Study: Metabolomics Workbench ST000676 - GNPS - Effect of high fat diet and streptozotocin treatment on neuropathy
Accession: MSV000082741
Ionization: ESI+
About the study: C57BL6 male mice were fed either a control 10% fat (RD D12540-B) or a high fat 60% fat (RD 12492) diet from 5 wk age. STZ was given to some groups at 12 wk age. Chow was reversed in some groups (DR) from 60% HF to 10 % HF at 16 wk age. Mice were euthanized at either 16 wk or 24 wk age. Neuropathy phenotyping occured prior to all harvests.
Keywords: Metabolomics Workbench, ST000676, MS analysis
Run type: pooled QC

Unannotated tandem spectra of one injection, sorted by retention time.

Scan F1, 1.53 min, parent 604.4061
#Mass	INTENSITY
184.073	12
528.346	5
546.357	100
604.410	18

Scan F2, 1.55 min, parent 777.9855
#Mass	INTENSITY
89.061	3
104.107	4
133.086	7
177.113	2
184.079	2
266.163	2
459.247	19
483.241	10
493.232	3
496.331	7
496.357	4
518.322	100
519.326	6
542.323	43
591.346	3
591.357	6
592.361	16
592.395	3
616.150	3
616.179	2
760.557	9
777.990	59

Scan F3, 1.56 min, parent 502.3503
#Mass	INTENSITY
89.061	1
104.108	3
119.086	1
129.060	1
133.086	1
161.018	1
201.159	1
216.068	1
247.208	1
291.236	1
313.272	3
330.282	2
335.264	1
359.204	4
361.272	17
399.249	3
441.238	1
443.275	28
484.285	9
485.293	2
485.350	12
502.353	100

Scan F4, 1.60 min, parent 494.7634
#Mass	INTENSITY
104.110	12
165.036	10
184.076	100
229.004	27
229.010	12
334.985	29
431.194	41
432.179	16
435.162	82
476.299	69

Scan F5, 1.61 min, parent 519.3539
#Mass	INTENSITY
104.107	10
105.110	3
146.981	6
313.274	2
314.276	9
459.249	19
460.253	100

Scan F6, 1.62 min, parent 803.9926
#Mass	INTENSITY
104.107	19
459.252	28
460.236	2
485.263	7
496.339	13
509.254	4
518.321	100
519.332	5
533.260	4
534.285	5
544.339	19
566.328	4
568.335	17
569.351	3
592.320	4
593.337	8
636.230	2
773.372	7
773.968	79
774.471	6
803.986	90

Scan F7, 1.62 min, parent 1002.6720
#Mass	INTENSITY
496.337	18
518.320	10
991.677	74
992.671	7
1002.659	100

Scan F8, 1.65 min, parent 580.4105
#Mass	INTENSITY
184.072	25
504.347	4
522.356	100

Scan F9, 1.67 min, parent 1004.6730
#Mass	INTENSITY
184.076	1
496.340	6
497.347	6
498.346	3
499.355	2
518.319	4
519.327	2
519.343	2
520.343	1
534.305	2
544.324	1
554.413	1
944.501	1
991.676	5
992.674	12
993.655	7
993.689	11
994.670	10
994.708	5
995.687	3
995.717	1
1004.665	100

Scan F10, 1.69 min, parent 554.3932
#Mass	INTENSITY
104.108	3
184.073	12
478.330	9
496.341	100
554.394	14

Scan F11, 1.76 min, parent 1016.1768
#Mass	INTENSITY
104.107	27
459.241	19
485.264	20
496.334	100
497.334	16
497.357	21
518.318	63
519.314	38
519.340	16
520.342	58
522.347	70
522.380	31
544.336	88
545.341	28
560.311	25
956.478	23
991.669	62
992.662	61
992.696	27
1013.660	60
1013.698	16
1014.662	20

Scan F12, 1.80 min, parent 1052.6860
#Mass	INTENSITY
104.107	1
459.255	1
485.260	3
496.345	3
518.327	7
522.354	10
523.352	5
544.336	33
545.342	2
990.441	1
1039.671	41
1040.649	1
1040.691	1
1043.699	2
1043.733	2
1049.310	1
1052.683	100

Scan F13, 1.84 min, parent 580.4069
#Mass	INTENSITY
104.108	3
184.074	11
504.346	9
522.356	100
580.408	15

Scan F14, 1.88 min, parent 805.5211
#Mass	INTENSITY
104.107	3
284.335	5
341.261	8
485.261	16
486.278	2
544.339	75
545.344	42
546.356	2
658.198	3
658.224	6
745.434	4
769.494	2
787.451	2
787.491	2
787.558	2
788.451	2
805.515	100

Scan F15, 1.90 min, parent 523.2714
#Mass	INTENSITY
59.062	3
86.097	4
104.107	23
105.111	6
125.000	6
184.073	100
185.076	30
258.110	3
340.294	6
446.276	3
505.349	64
521.692	5

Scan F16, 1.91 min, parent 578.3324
#Mass	INTENSITY
88.113	20
104.107	1
184.072	5
229.002	1
235.145	2
331.147	1
435.164	4
435.187	3
449.143	2
457.200	5
457.222	2
491.236	2
502.331	2
518.235	1
518.262	6
518.330	1
519.308	3
520.346	33
521.337	1
522.348	4
529.331	1
578.338	100

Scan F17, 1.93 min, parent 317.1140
#Mass	INTENSITY
57.075	1
59.065	1
69.072	1
102.090	1
109.096	1
183.118	3
198.146	1
213.043	1
215.124	7
232.128	1
232.144	3
233.141	5
256.964	16
257.271	4
258.247	1
259.297	2
275.190	1
317.116	100

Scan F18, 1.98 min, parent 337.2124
#Mass	INTENSITY
59.062	100
151.096	5
152.099	3
279.093	4
319.196	17
320.274	4
320.295	7
337.213	63

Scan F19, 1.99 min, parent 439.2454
#Mass	INTENSITY
119.084	4
133.064	6
133.085	3
135.079	11
159.119	5
161.092	3
161.131	4
207.100	10
239.152	11
240.147	3
240.162	3
263.121	3
263.130	10
266.279	3
267.284	5
285.294	9
319.196	72
320.191	5
379.216	18
421.372	5
422.361	5
439.247	100

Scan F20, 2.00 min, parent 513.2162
#Mass	INTENSITY
104.107	3
184.073	9
185.076	5
186.077	6
457.152	100
495.353	9
513.214	41

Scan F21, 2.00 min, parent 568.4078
#Mass	INTENSITY
104.107	2
184.073	12
492.345	7
510.356	100
568.410	14

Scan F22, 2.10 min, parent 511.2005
#Mass	INTENSITY
86.097	2
104.107	11
105.111	3
124.999	2
184.072	52
185.076	15
328.291	3
455.134	34
493.347	29
511.198	100

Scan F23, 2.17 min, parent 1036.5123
#Mass	INTENSITY
119.086	3
307.118	2
397.202	6
411.178	4
531.274	100
547.269	3
548.301	52
1036.513	42

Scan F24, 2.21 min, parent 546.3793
#Mass	INTENSITY
86.097	2
146.982	23
341.306	35
487.280	100
544.615	3

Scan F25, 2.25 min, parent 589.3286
#Mass	INTENSITY
59.063	35
119.085	1
531.275	3
587.454	3
589.327	100

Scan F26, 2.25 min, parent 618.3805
#Mass	INTENSITY
88.113	21
531.274	1
558.438	1
559.164	3
559.292	1
618.380	100

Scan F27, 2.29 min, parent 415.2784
#Mass	INTENSITY
119.085	13
135.080	2
295.195	100
296.199	3
313.206	6
355.218	28
415.282	27

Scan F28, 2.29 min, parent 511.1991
#Mass	INTENSITY
86.097	1
104.107	2
105.113	1
133.085	1
184.075	11
185.075	3
283.173	1
293.186	1
293.204	1
325.224	2
451.290	2
453.234	1
455.139	25
476.229	1
493.336	4
493.356	2
494.214	1
494.238	1
494.256	2
511.198	100

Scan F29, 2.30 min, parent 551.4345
#Mass	INTENSITY
119.086	14
120.087	9
124.999	4
133.066	3
184.073	57
185.077	17
237.163	6
238.168	5
264.128	3
295.196	100
309.136	4
313.204	8
399.192	4
413.211	3
439.149	4
444.183	3
506.356	11
507.363	5
521.266	6
533.374	7
534.293	89
551.436	68

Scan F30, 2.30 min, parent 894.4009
#Mass	INTENSITY
521.142	3
594.169	8
616.180	4
638.161	69
656.167	11
894.404	100

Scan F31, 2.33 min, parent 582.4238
#Mass	INTENSITY
104.107	2
184.073	12
506.363	9
524.372	100
582.426	14

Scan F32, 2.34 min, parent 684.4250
#Mass	INTENSITY
184.073	4
203.003	1
341.027	3
429.098	2
501.354	12
501.399	2
506.271	2
546.337	2
555.825	3
555.860	5
556.319	3
556.344	6
562.321	6
616.167	3
616.186	2
622.320	2
623.335	3
624.343	17
625.345	20
638.142	2
638.178	2
684.426	100

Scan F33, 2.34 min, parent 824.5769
#Mass	INTENSITY
465.235	12
487.282	10
546.354	66
568.340	8
824.580	100

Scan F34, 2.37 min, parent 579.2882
#Mass	INTENSITY
184.077	5
301.142	100
522.355	2
523.352	13
523.376	9
579.283	13

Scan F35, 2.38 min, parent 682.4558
#Mass	INTENSITY
104.109	4
503.259	2
506.303	3
543.349	4
554.337	27
562.317	6
622.336	100
682.448	12

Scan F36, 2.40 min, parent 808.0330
#Mass	INTENSITY
487.280	17
546.354	100
547.359	2
808.036	31

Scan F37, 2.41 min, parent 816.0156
#Mass	INTENSITY
104.107	9
184.069	2
487.281	14
503.242	5
503.263	6
524.376	4
546.354	48
562.328	100
563.334	5
816.021	67

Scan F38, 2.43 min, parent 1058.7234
#Mass	INTENSITY
524.372	19
546.356	10
1047.738	100
1048.743	7
1058.725	91

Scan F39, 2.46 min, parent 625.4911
#Mass	INTENSITY
184.073	7
506.361	5
524.369	100
525.374	16
563.318	3
625.484	28

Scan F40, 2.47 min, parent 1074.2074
#Mass	INTENSITY
184.074	1
506.358	1
524.371	4
525.369	1
546.357	2
547.355	1
550.380	3
551.374	1
1047.739	1
1069.711	1
1070.745	2
1071.702	1
1074.197	100

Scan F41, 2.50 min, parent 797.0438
#Mass	INTENSITY
104.108	2
184.073	4
487.279	11
506.365	4
524.370	70
546.351	100
547.359	3
797.039	21

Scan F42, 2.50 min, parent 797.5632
#Mass	INTENSITY
104.106	3
184.073	10
487.280	14
488.284	3
506.351	4
507.362	3
524.372	70
525.375	35
546.355	100
547.359	45
550.387	2
650.439	5
738.389	2

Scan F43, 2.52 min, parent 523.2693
#Mass	INTENSITY
59.063	10
88.114	2
88.124	1
104.106	2
105.112	2
166.055	1
184.074	10
185.074	2
331.150	2
380.095	2
403.212	5
403.232	5
450.138	1
463.180	1
463.221	1
463.241	2
465.212	1
479.242	1
501.798	1
505.341	2
505.362	3
523.274	100

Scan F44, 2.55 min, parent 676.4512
#Mass	INTENSITY
184.073	11
557.166	3
616.179	100
676.458	60

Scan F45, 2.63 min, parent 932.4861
#Mass	INTENSITY
279.160	2
581.243	10
637.305	100
654.333	46
932.487	12

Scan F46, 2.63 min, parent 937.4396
#Mass	INTENSITY
301.142	40
583.386	2
637.309	3
638.312	2
659.288	98
937.441	100

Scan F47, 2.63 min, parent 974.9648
#Mass	INTENSITY
581.239	12
637.306	100
638.310	11
639.311	6
640.319	2
654.332	25
655.338	3
656.336	2
659.287	69
660.290	5
966.447	6
974.962	90

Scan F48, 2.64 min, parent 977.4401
#Mass	INTENSITY
659.289	100
660.293	8
977.441	98

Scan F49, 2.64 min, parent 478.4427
#Mass	INTENSITY
88.112	86
297.078	2
337.260	5
418.183	3
478.443	100

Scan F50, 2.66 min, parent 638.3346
#Mass	INTENSITY
337.022	7
338.028	4
393.085	7
394.089	5
469.117	2
470.122	4
525.181	10
526.184	29
581.244	18
582.247	100
621.310	9

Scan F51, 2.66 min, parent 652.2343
#Mass	INTENSITY
184.074	31
185.076	2
570.239	3
579.220	8
635.291	100
635.331	2
635.381	3
644.312	6
644.342	4

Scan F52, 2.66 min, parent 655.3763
#Mass	INTENSITY
337.024	2
393.087	3
394.090	2
470.123	2
525.181	5
526.185	10
581.245	12
582.247	27
637.308	8
638.309	100
639.326	3

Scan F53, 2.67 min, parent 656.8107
#Mass	INTENSITY
337.025	3
393.086	2
525.184	6
526.187	4
527.187	8
581.243	30
582.240	11
583.248	40
584.250	3
637.308	88
638.316	5
639.313	100
640.311	15
648.297	3
654.329	16
656.812	34

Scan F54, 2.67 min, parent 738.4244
#Mass	INTENSITY
101.107	1
102.091	4
102.128	18
525.178	2
581.240	12
637.307	35
659.286	2
738.416	100

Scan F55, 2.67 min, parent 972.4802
#Mass	INTENSITY
525.180	2
581.245	15
637.306	100
638.312	11
654.333	50
655.333	4
972.484	33

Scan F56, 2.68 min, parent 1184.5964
#Mass	INTENSITY
119.085	2
397.201	6
411.181	3
531.275	100
548.303	13
637.307	8
654.327	4
1184.606	45

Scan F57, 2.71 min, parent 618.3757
#Mass	INTENSITY
88.078	1
88.090	1
88.112	25
119.084	2
263.128	1
411.197	1
455.332	1
531.274	7
557.161	1
558.297	1
559.171	7
560.348	1
601.306	1
618.377	100

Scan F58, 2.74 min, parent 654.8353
#Mass	INTENSITY
337.024	4
393.086	4
469.116	3
525.181	14
526.184	2
581.244	50
582.248	11
637.306	100
638.311	40

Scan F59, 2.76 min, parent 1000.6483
#Mass	INTENSITY
151.096	28
347.316	42
364.342	100
637.313	4
659.296	3
1000.636	79

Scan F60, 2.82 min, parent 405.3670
#Mass	INTENSITY
59.063	26
88.116	2
102.123	1
103.084	3
127.090	1
153.089	1
174.127	2
258.009	2
301.130	2
323.222	3
364.305	2
370.297	4
387.323	1
388.190	16
388.307	7
405.366	100

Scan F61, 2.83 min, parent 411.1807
#Mass	INTENSITY
59.062	23
105.072	7
128.952	3
132.112	3
133.063	37
135.077	4
243.104	8
277.105	11
278.945	5
286.852	5
301.140	10
309.194	3
310.207	20
310.227	7
323.008	6
351.239	12
370.233	17
393.241	8
393.264	5
393.365	3
394.328	12
411.181	100

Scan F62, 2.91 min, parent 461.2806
#Mass	INTENSITY
59.064	4
100.111	3
104.992	8
119.083	3
281.131	5
301.137	3
379.283	100
401.247	8
401.281	11
461.277	40

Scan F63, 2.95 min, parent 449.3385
#Mass	INTENSITY
59.062	46
102.130	2
171.146	2
184.070	2
209.034	1
257.008	1
431.369	2
432.296	2
449.337	100
